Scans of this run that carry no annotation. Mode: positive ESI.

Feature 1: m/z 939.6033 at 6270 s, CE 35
strong (>30%): 615.5888 854.4939 657.6732 921.3489 777.3128 645.3794 844.6899 767.5522 711.7396 655.8358 885.3748 772.4301 528.7595 857.9175 739.7169 668.6119 867.6481
medium (5-30%): 335.1136

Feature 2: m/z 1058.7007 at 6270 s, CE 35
strong (>30%): 993.1965

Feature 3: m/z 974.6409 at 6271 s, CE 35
strong (>30%): 717.3441 718.3248 661.2524 741.0053 955.5857
medium (5-30%): 660.3165 719.8102 630.6090 556.7702 662.2726 521.1685 716.4234 809.9630 315.1408 649.6258 447.2162 956.4235 695.4719

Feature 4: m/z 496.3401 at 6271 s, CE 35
strong (>30%): 183.9990 478.4185
weak (<5%): 479.4246

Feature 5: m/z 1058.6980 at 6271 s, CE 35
strong (>30%): 633.3506 726.4565 1040.9604 953.7493 644.8562 611.4747 940.9014 563.6403
medium (5-30%): 1002.5853

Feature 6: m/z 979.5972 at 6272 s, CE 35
strong (>30%): 684.5143 700.4819 683.4985 699.4720
medium (5-30%): 685.4866 701.5379 818.6344 819.7020 522.4535
weak (<5%): 521.4789 538.4427 817.8573 537.3989

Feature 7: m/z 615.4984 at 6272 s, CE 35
strong (>30%): 598.5478 599.6385 524.5742
medium (5-30%): 506.5350 542.5961 518.5050 525.5620 546.6091 532.5461 560.5199 523.9032 504.5023 580.5470 490.4274
weak (<5%): 543.6106 486.5546 460.4336 422.3326

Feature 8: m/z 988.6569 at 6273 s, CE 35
strong (>30%): 615.5763
medium (5-30%): 759.4504 597.4468 705.5373 741.6102 614.5718
weak (<5%): 541.3205 405.2275 777.3966 485.4661 875.7959 723.4559 938.9229 857.1985 598.0771 724.1290 931.0405 709.5797

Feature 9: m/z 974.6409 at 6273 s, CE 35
strong (>30%): 717.4442 925.5380 718.5530 660.3797 716.2385 545.4827
medium (5-30%): 683.6330 811.5655 516.3489 957.7605 807.1716 773.4505 848.5917 881.6651 956.6299 472.2278 681.8340 928.8455

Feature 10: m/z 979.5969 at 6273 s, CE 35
strong (>30%): 683.4258 699.4069
medium (5-30%): 817.6389 537.3718 521.3340 684.4428
weak (<5%): 700.3950 405.1104

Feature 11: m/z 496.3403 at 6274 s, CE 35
strong (>30%): 478.4015 184.0416
medium (5-30%): 479.1711

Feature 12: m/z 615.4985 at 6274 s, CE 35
strong (>30%): 598.5515 524.4974 599.6471
medium (5-30%): 542.5787 506.5139 504.5467 525.5714 518.5422 560.6431 532.5494 507.4725 580.6434
weak (<5%): 505.4058 543.6465 490.4226 486.5799 546.5386 398.3305

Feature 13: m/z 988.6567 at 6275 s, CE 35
strong (>30%): 615.5072
medium (5-30%): 777.3165 614.6359 758.9661 597.4349 741.5232
weak (<5%): 732.5912 939.1565 723.4142 754.5375 531.2490 776.2521 759.7370 639.3055 709.6263 607.4492 653.4381 667.3958

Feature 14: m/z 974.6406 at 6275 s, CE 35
strong (>30%): 717.5775 716.7202 874.4534 956.4075 528.5948 662.6740
medium (5-30%): 659.5504 719.7016 927.8581 433.5070 684.4374 341.9671 521.3710 811.8680 925.0892 860.0255 660.6965 718.4494

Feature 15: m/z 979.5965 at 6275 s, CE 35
strong (>30%): 683.4702 699.4530
medium (5-30%): 817.5779 537.3972 521.3847
weak (<5%): 700.4308 684.6221 405.1565

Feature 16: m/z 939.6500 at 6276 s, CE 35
strong (>30%): 921.7329 705.6339 615.5540 920.7156 777.5001 803.4803 759.6987
medium (5-30%): 830.5668 602.7173 359.3776 890.9361 723.5814 538.6505 872.3400 527.2922 922.5042 492.4653 626.8928

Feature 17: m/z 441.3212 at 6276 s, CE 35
strong (>30%): 341.3371
medium (5-30%): 175.0663 285.3038
weak (<5%): 267.2047 423.3308

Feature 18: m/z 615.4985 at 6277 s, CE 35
strong (>30%): 597.5372 523.4730
medium (5-30%): 541.5189 517.5479 505.5363 503.4515 531.4393 489.5234 545.4492 579.6100 559.6085
weak (<5%): 477.3537 513.4673 337.4130 485.5770 421.4163 411.3698 447.2797

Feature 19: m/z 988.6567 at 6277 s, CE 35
strong (>30%): 615.7170
medium (5-30%): 615.0704 741.5952 759.5107 597.5938 723.1652 634.7694 705.6464 523.7439
weak (<5%): 555.0391 970.5088 489.6706 763.6614 927.6919 941.6504 494.4497 613.9177 777.3947

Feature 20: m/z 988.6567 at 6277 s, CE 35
strong (>30%): 615.6039
medium (5-30%): 970.5623 616.7079 759.3281 760.8103 971.5894 531.7473 678.6804 673.0161 585.6937 957.1094 675.5309 939.7152 597.4521 705.9802 925.8402 598.9203 479.4460

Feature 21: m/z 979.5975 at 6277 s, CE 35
strong (>30%): 699.4246 683.4573
medium (5-30%): 817.5773 537.4158 521.4641
weak (<5%): 684.4019 700.4651 405.2278

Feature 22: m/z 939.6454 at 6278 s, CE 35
strong (>30%): 777.4934 615.6682 480.8672 890.3052 821.5091 659.5405 418.8834 921.8163 418.2741 809.5435 481.5100 923.0178 767.6812 851.3430
medium (5-30%): 839.6252 759.2967 686.9734 519.6548

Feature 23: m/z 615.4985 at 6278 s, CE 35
strong (>30%): 597.6315 523.5422
medium (5-30%): 541.5067 505.5361 503.5408 517.4684 531.4914 559.5922 545.6678 411.4989
weak (<5%): 425.4661 485.5385 579.5338 445.4756 489.4362 499.5300 557.6527 439.3448

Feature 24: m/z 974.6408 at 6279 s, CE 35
strong (>30%): 517.2891 695.4355 718.5519 957.2822 719.4904 661.5405 683.6371 943.4732 697.5536 414.9646 888.9376
medium (5-30%): 663.0344 925.5461 750.8016 681.2287 403.4277 832.5550 917.7114

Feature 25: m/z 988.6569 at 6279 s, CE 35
strong (>30%): 615.5326
medium (5-30%): 616.6099 759.3146 777.3175
weak (<5%): 741.7459 597.5104 939.7257 921.5349 938.3221 723.7593 598.7604 651.7782 826.8761 461.3963 814.2080 886.9980 497.4073 485.1149

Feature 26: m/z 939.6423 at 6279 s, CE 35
strong (>30%): 921.7194 875.8842 866.9156 657.5957 656.6857 605.8251 719.2134 337.0665 893.7343 715.6204 578.8892 628.5648 550.3364
medium (5-30%): 626.7112 823.9741 889.6449 618.4033 607.2932

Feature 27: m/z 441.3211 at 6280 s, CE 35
strong (>30%): 341.3127
medium (5-30%): 175.0777 285.2687
weak (<5%): 267.1283

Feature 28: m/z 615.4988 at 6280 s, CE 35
strong (>30%): 597.5449 523.4799
medium (5-30%): 541.5422 503.5319 505.5427 545.5350 517.5375 531.5818 559.6419 579.5319 489.3244
weak (<5%): 425.2743 407.4454 491.5294 397.4481 457.5378 385.3680 411.3051

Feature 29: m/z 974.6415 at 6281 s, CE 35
strong (>30%): 957.5149 875.5239 683.2433 907.9107 812.7767 517.1034 874.5071 661.4970 525.6329
medium (5-30%): 925.9903 695.4769 884.9101 651.7823 775.3430 557.6285 499.1456 718.6042 719.5881

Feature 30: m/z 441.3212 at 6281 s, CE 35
strong (>30%): 341.4057
medium (5-30%): 175.0045 285.3291
weak (<5%): 267.1885

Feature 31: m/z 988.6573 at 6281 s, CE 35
strong (>30%): 615.5036 616.5527
medium (5-30%): 759.5745 741.2648 953.6979 541.6295 777.5322 688.5641
weak (<5%): 523.5596 958.5793 971.9307 938.2659 903.8656 760.3798 518.4301 613.1149 685.6431 723.4089

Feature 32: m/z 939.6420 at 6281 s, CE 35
strong (>30%): 778.4571 613.6157 658.0740 336.0953 923.0692 608.2813 873.4036 894.7427 607.0659 287.0041 879.9614 614.6255 735.4789 644.6139 535.7495 635.8880 581.5651 619.7088

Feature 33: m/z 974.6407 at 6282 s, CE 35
strong (>30%): 718.6063 717.6608 775.6302 875.2720 517.1466 719.4805 660.6446 957.6104
medium (5-30%): 659.4576 834.8640 813.0029 956.6832 765.6498 683.5223 695.4305 696.6198 603.2792 657.7192

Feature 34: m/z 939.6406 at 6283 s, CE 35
strong (>30%): 432.1595 904.7192 657.6542 905.6679 655.7199 894.0109 585.4197 645.0657 614.2287 419.3242 854.7618 615.7175 418.3314 840.4284 667.4329 743.6531 610.7267 798.5654

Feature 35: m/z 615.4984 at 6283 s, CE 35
strong (>30%): 597.5902 523.4891 598.5921
medium (5-30%): 505.5103 541.5154 524.5883 517.4979 531.4542 503.4984 545.4984 559.5927 489.4676 579.5283
weak (<5%): 542.5857 485.4227 504.4981 425.4256 557.5687

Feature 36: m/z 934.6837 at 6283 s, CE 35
strong (>30%): 885.5317 866.7264 809.6503 867.4759 703.8934
medium (5-30%): 888.7474 607.5397 870.8179

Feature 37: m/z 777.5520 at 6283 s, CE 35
strong (>30%): 615.6379
medium (5-30%): 759.6094 741.6926
weak (<5%): 613.3987 723.6829 705.3383 656.3607 627.7065

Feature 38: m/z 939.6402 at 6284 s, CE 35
strong (>30%): 657.4650 837.8156 482.5715 672.0782 550.5271 505.4734 840.3657 852.0533 681.4787 655.6838 687.6691 661.7785
medium (5-30%): 922.9238 767.7023 521.3722 337.2068 417.2620 615.8087

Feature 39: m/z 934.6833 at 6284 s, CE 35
strong (>30%): 916.1689 811.5347 415.4119
medium (5-30%): 890.4216 884.6596 477.2755 794.4464 705.8860 917.4272 866.6808 769.4099 731.4528 767.9256 781.6264 642.1877 549.1963 867.8807 833.5474

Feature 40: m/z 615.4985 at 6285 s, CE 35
strong (>30%): 597.4942 523.5363 598.5598
medium (5-30%): 524.4947 503.4383 541.5478 505.5224 517.4919 531.5234 559.5613 489.4571 545.4847 579.5645 542.6342
weak (<5%): 485.4243 506.6031 499.5104 532.6109

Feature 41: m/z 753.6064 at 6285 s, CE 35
strong (>30%): 413.2318 469.3056 579.7365
medium (5-30%): 313.3169 341.3273 653.5634 295.2448 596.9106 331.1393 597.5610 395.3179
weak (<5%): 285.1006 354.1222 570.5662 369.4112 513.7689

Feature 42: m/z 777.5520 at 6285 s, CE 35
strong (>30%): 615.5787
medium (5-30%): 723.6497 759.3846 741.6357

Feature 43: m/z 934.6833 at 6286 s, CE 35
strong (>30%): 678.5572 711.7540 885.9153 813.4479 577.4899 835.0161 664.7922 808.8702 592.7486 615.4586 601.6303
medium (5-30%): 871.5645 903.5077 866.6115 793.7606 776.1367 888.6556

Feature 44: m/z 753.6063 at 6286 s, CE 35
strong (>30%): 413.1827 579.5666 469.3358
medium (5-30%): 597.1205 331.1800 341.3464 313.3212 295.0833 653.5496 395.4282 670.7679 431.0295 735.5654 243.0853
weak (<5%): 453.8872 353.8489 521.5701 619.1597

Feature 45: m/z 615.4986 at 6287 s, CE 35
strong (>30%): 597.5300 523.5101 598.5203
medium (5-30%): 524.5098 541.4438 503.4205 517.4842 531.5317 505.5462 545.5685 559.4775 579.5218 489.4535 542.5814 425.3881
weak (<5%): 399.3398 411.3853 560.5193

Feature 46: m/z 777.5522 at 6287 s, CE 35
strong (>30%): 615.5134
medium (5-30%): 759.4116 741.4555
weak (<5%): 613.7552 760.3103 597.5846 705.5413 723.6714 627.3647

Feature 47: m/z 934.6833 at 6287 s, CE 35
strong (>30%): 679.6749 863.8881 849.6918 917.9139
medium (5-30%): 885.5564 494.0615 847.9277 535.8599 746.8981 641.8397 872.9714 695.8628 577.8785 827.5798 800.4745 618.3829 657.8853 836.4966

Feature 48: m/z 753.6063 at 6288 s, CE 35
strong (>30%): 469.3573 413.2722 653.5067 579.5462
medium (5-30%): 369.2961 313.2575 735.1907 487.5067 267.0473
weak (<5%): 597.3761 455.1660 595.7595 704.5929 345.3843 405.2222 717.7263 295.0027 430.7324

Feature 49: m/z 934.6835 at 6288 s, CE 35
strong (>30%): 679.7867 863.7422
medium (5-30%): 820.1465 683.7682 625.8410 783.5378 373.4459 873.2638 655.7391 653.2562 546.3617 652.2943 831.6683 885.8000 490.3781 867.6680 585.4963 851.5837

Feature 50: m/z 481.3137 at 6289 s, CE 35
strong (>30%): 341.3661 381.3287 463.4250
medium (5-30%): 448.9962 355.3351 325.1346 363.4001 450.0841 421.0102 462.7191 411.8000 214.9668 437.2198 439.5320 429.9347
weak (<5%): 328.8225 166.9423 435.3815

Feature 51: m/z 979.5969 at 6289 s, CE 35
strong (>30%): 699.4667 683.4294 700.4366
medium (5-30%): 684.4664 817.5907 537.4255 818.7508
weak (<5%): 521.4146 538.4487 405.2399

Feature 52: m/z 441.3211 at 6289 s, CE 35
strong (>30%): 341.3742
medium (5-30%): 342.4147 175.0203 285.3102
weak (<5%): 267.1344

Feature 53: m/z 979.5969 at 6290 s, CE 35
strong (>30%): 699.4272 683.4620 700.4838
medium (5-30%): 684.4791 817.6419 818.6622 537.4109
weak (<5%): 521.3274 538.3777

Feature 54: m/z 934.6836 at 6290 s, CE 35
strong (>30%): 863.9595 679.7549
medium (5-30%): 885.5323 900.7358 858.3099 917.3582 918.1883 769.8006 625.5618 643.6235 685.6600 417.3253 867.4093 818.6785 711.8113 618.8215 835.6675 681.6293

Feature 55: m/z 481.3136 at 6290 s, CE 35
strong (>30%): 463.3730 381.4703 355.3074
medium (5-30%): 140.9801 436.3141 435.0508 449.3704 464.3279 393.3727 267.2844 445.5390 380.8334
weak (<5%): 213.0682 340.1397 225.0113 361.1484 395.1206 164.0768

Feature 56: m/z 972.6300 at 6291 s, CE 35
strong (>30%): 954.5254 872.4025 717.5835 716.5644 810.4941 715.4995
medium (5-30%): 514.2339 513.3087 871.6140 659.4283 754.5684 953.3799 809.2043 772.3953 339.3492 660.5350 647.3740 771.4608

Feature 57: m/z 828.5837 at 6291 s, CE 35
strong (>30%): 599.6474 496.4896 810.5362 495.2188 522.6264 524.7125 521.5475 625.5851 549.4210
medium (5-30%): 578.5385 545.3546 694.1078 786.4870 539.3249 393.6778 754.2309 357.0920 479.3362

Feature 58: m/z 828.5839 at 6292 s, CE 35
strong (>30%): 810.6486 809.6381 495.6687 496.7113 599.5621 524.5916 600.5357 523.6458 488.7578 572.6365 683.4783 522.6095 487.3353 521.4573
medium (5-30%): 743.4738 578.5433 742.7247 550.6635

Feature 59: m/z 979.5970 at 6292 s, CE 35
strong (>30%): 699.4532 683.4658 700.4808
medium (5-30%): 684.4768 817.6256 818.6331 537.4008
weak (<5%): 538.4703 521.3665 522.4619

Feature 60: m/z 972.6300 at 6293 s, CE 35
strong (>30%): 717.6032 954.3353 872.4040 716.5413 659.5167 810.4947 715.5745 513.3026 854.4378
medium (5-30%): 809.2873 871.4305 514.1072 953.3979 413.1078 512.5160 955.0037 648.5728 616.8224

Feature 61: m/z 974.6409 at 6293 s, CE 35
strong (>30%): 681.5040 699.5543
medium (5-30%): 815.5205 519.5186 683.5170 537.4091 697.5438
weak (<5%): 814.7385 789.6462 959.6790 864.9946 927.8176 957.8975 661.4241 684.3900 891.2228 926.6082 647.8854

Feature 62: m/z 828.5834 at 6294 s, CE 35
strong (>30%): 809.9017 496.5525 578.6042 599.7110 495.3961 522.5139 524.4626 778.5083 511.1528 523.6168 549.6816 521.6685 710.5795 550.5778
medium (5-30%): 572.1663 497.5720 539.2063 594.3169

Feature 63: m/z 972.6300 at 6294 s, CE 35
strong (>30%): 872.2966 854.1467 954.4722 659.5148 717.4163 953.7715 715.5410 716.5865 513.3549 512.3688 496.1367
medium (5-30%): 809.8399 413.0298 660.5898 554.4050 754.3321 514.0778 602.6345

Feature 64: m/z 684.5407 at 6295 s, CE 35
strong (>30%): 531.4141 653.2214 383.3748 631.6004 579.5198 667.4599 666.4048 613.6237 599.5447 571.6754
medium (5-30%): 411.2694 389.3565 634.2783 545.4499 391.3757 390.6658 333.3951 630.9698

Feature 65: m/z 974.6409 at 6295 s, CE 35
strong (>30%): 717.5321 718.5588 659.5371
medium (5-30%): 812.7800 660.6207 956.5903 955.7984 516.3935 695.5139 892.8505 859.9329 812.0790 774.3348 856.3853 689.6042 813.6546 889.7487
weak (<5%): 797.9531

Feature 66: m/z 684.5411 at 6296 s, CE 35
strong (>30%): 579.5062 383.3000 631.4722 666.5319 391.3903 411.4868 335.2723 531.3995 491.3619 389.2859 635.2454 599.4742 667.4453 615.5838
medium (5-30%): 432.6916 649.5697 613.6176 311.7722

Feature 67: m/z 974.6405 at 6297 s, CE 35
strong (>30%): 718.4970 717.4816 659.4849
medium (5-30%): 660.5767 812.0541 812.7592 405.3291 556.3118 811.3113
weak (<5%): 683.6024 555.1036 503.5901 856.4979 914.0920 883.0786 957.0436 938.8972 874.5475

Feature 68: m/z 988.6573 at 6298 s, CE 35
strong (>30%): 615.6771 614.5306
medium (5-30%): 613.4238 776.2173 631.2600 740.3671 596.9054 597.5615 632.2521 723.6125 759.7073 956.2096 353.2304 739.3359 423.2265 758.9395 731.6958
weak (<5%): 596.0167

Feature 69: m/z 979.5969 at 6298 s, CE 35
strong (>30%): 699.4581 683.4492
medium (5-30%): 817.7094 682.7365 700.4763 537.4669 684.5152 681.5209
weak (<5%): 521.3530 347.1200

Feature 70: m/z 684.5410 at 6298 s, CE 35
strong (>30%): 631.4158 579.4281 531.6433 391.4618 491.5700 389.3707 667.5266
medium (5-30%): 666.7851 617.4177 383.2780 547.5134 335.2150 653.2745 411.3694 333.3195 625.5524 601.1681 615.4243

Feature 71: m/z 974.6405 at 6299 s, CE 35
strong (>30%): 717.4603 718.5074 660.4907 659.4673
medium (5-30%): 555.4003 811.6893 812.4975 928.7198 870.9359 650.0809 888.8043 658.6747 497.3842 695.1625 844.8179 816.7111 956.4787 515.5582

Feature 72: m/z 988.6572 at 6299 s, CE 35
strong (>30%): 615.5331 614.5513 613.5430
medium (5-30%): 776.7236 759.2736 970.3933 320.8167 631.5834 597.6101 335.2631 969.4902 625.7620 353.3991 333.4055 758.0473 704.4895 938.7573 297.0392

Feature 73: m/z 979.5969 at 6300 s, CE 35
strong (>30%): 699.4507 683.5087
medium (5-30%): 682.5790 817.6960 700.4362 537.4738 681.4833 521.4330
weak (<5%): 684.4655 817.0654

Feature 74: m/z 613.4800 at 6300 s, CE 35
strong (>30%): 595.5168 521.5085
medium (5-30%): 539.4542 577.5949 503.4720 515.5552
weak (<5%): 451.4794 317.2455 557.4167 543.4501 409.3459 529.5145 485.4599 423.3815 337.2009 355.3530 405.3707 425.4524

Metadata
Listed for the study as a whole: food metagenome, blank sample
Instrument: LTQ-FT (Thermo Fisher Scientific)
Sample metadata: organism: food metagenome; food: Bread
Data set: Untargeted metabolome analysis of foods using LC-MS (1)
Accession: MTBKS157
